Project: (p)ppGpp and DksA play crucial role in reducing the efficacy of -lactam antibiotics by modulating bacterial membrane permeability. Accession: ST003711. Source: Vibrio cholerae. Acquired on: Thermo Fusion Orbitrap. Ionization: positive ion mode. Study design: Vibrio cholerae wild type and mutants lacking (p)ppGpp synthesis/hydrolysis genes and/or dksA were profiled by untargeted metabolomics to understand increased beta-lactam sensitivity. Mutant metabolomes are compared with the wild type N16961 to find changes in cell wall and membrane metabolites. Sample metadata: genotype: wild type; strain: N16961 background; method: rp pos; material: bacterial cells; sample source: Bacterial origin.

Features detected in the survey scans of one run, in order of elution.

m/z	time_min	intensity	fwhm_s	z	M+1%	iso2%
151.0752	7.73	1.2e4	34	-	-	-
199.0965	7.73	9.8e3	39	-	-	-
191.1642	7.73	7.8e3	11	-	-	-
179.1059	7.73	7.7e3	49	-	-	-
157.0859	7.76	1.9e4	508	-	-	-
171.1015	7.76	1.8e4	11	-	-	-
189.1122	7.76	1.4e4	9	-	-	-
213.1483	7.76	9.8e3	9	-	-	-
211.0946	7.76	5.9e3	9	-	-	-
115.1118	7.79	9.9e3	16	-	-	-
241.1798	7.79	8.7e3	30	-	-	-
158.9631	7.79	7.7e3	14	-	-	-
93.0700	7.82	1.0e4	23	-	-	-
142.0863	7.82	7.6e3	21	-	-	-
206.8205	7.82	7.4e3	12	-	-	-
136.0044	7.82	7.2e3	12	-	-	-
163.1482	7.82	6.9e3	19	-	-	-
194.1387	7.84	2.0e4	9	-	-	-
218.0280	7.84	1.2e4	25	-	-	-
119.0856	7.84	7.8e3	41	-	-	-
225.0605	7.84	6.6e3	16	-	-	-
344.2545	7.87	3.7e4	9	-	-	-
131.1067	7.87	3.4e4	11	-	-	-
141.0910	7.87	3.1e4	19	-	-	-
195.1228	7.87	9.9e3	19	-	-	-
81.0530	7.87	9.2e3	108	-	-	-
111.0554	7.87	8.0e3	23	-	-	-
193.0835	7.90	3.6e4	11	-	-	-
132.0656	7.90	2.0e4	470	-	-	-
225.1114	7.90	6.5e3	14	-	-	-
207.0992	7.93	3.3e4	11	-	-	-
195.0628	7.93	3.1e4	7	-	-	-
205.0471	7.93	2.3e4	7	-	-	-
137.0598	7.93	1.6e4	41	-	-	-
183.0992	7.93	1.5e4	49	-	-	-
167.0699	7.93	1.2e4	44	-	-	-
151.0753	7.93	1.0e4	25	-	-	-
189.0886	7.93	1.0e4	7	-	-	-
224.0632	7.93	8.8e3	28	-	-	-
105.0731	7.93	8.2e3	30	-	-	-
